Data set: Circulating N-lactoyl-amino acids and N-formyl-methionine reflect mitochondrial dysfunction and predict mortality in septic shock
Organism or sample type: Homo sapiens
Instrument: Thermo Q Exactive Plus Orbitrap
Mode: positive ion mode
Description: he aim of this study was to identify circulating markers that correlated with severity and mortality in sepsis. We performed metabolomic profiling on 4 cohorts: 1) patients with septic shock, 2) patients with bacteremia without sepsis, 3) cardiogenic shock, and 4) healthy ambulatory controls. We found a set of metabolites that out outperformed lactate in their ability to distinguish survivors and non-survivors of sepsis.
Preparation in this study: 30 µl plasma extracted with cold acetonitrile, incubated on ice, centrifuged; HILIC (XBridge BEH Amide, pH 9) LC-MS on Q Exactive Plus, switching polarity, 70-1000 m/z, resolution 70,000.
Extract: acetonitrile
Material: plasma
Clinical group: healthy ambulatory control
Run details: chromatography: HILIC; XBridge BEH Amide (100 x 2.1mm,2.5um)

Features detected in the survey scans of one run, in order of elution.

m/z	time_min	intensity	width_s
116.107	2.10	6.7e4	29
569.314	2.10	4.5e4	8
652.411	2.12	1.2e6	22
212.118	2.12	6.7e5	18
696.437	2.12	5.6e5	20
326.709	2.12	2.7e5	20
348.722	2.12	2.3e5	19
481.348	2.12	2.3e5	24
627.535	2.12	2.2e5	10
401.763	2.12	1.8e5	25
506.361	2.12	1.3e5	8
741.467	2.12	1.0e5	14
574.317	2.12	1.0e5	22
308.205	2.12	9.9e4	13
541.261	2.12	9.0e4	19
551.390	2.12	9.0e4	27
497.236	2.12	9.0e4	18
365.254	2.12	8.5e4	19
208.154	2.12	6.2e4	10
243.134	2.12	5.8e4	26
72.488	2.12	5.0e4	18
796.584	2.12	4.2e4	10
357.236	2.14	9.2e5	23
416.101	2.14	1.3e5	28
199.180	2.14	1.0e5	42
173.128	2.14	8.9e4	12
466.329	2.14	7.6e4	25
327.008	2.14	6.7e4	25
780.456	2.14	6.6e4	12
495.975	2.14	6.5e4	10
880.589	2.14	6.5e4	5
658.287	2.14	6.4e4	28
126.066	2.14	6.0e4	10
760.638	2.14	5.5e4	11
594.484	2.14	5.0e4	8
104.107	2.16	2.8e5	22
592.469	2.16	1.0e5	24
318.134	2.16	5.3e4	11
141.066	2.16	5.2e4	10
163.087	2.16	4.3e4	7
307.202	2.18	4.6e5	19
104.071	2.18	3.2e5	7
740.463	2.18	2.7e5	20
467.301	2.18	1.2e5	25
549.375	2.18	7.6e4	29
403.280	2.18	6.5e4	17
496.420	2.18	6.4e4	17
507.362	2.18	5.5e4	8
194.104	2.18	5.3e4	13
323.058	2.18	5.3e4	24
364.247	2.18	5.2e4	13
379.249	2.20	7.1e5	23
570.356	2.20	5.4e5	28
366.264	2.20	4.2e5	27
423.275	2.20	2.3e5	24
352.165	2.20	2.0e5	35
697.441	2.20	1.9e5	23
520.372	2.20	1.5e5	20
538.387	2.20	1.1e5	23
85.028	2.20	1.1e5	24
370.735	2.20	9.0e4	24
167.074	2.20	8.5e4	11
447.066	2.20	8.4e4	19
496.410	2.20	8.2e4	11
346.286	2.20	5.8e4	13
511.394	2.20	5.6e4	28
281.186	2.20	5.5e4	19
222.149	2.22	5.4e5	19
511.359	2.22	4.2e5	31
268.191	2.22	2.0e5	17
784.489	2.22	1.3e5	18
502.329	2.22	1.1e5	16
261.089	2.22	9.9e4	23
123.047	2.22	9.4e4	8
309.206	2.22	7.0e4	22
489.314	2.22	6.3e4	19
496.465	2.22	5.5e4	13
564.437	2.22	5.4e4	8
920.417	2.22	5.1e4	16
115.050	2.22	4.9e4	16
205.122	2.24	9.8e5	19
343.267	2.24	7.0e5	28
130.159	2.24	2.5e5	17
445.288	2.24	2.1e5	18
478.328	2.24	1.9e5	13
455.093	2.24	1.6e5	23
414.321	2.24	1.6e5	25
316.229	2.24	7.2e4	25
241.157	2.24	5.1e4	13
537.374	2.24	4.4e4	10
131.090	2.24	4.2e4	11
401.262	2.26	4.7e5	24
329.251	2.26	2.9e5	27
159.117	2.26	1.0e5	18
164.074	2.26	7.4e4	13
350.232	2.26	7.3e4	19
390.284	2.26	5.0e4	18
130.587	2.26	4.4e4	22
154.063	2.26	4.4e4	10
183.081	2.26	4.2e4	14
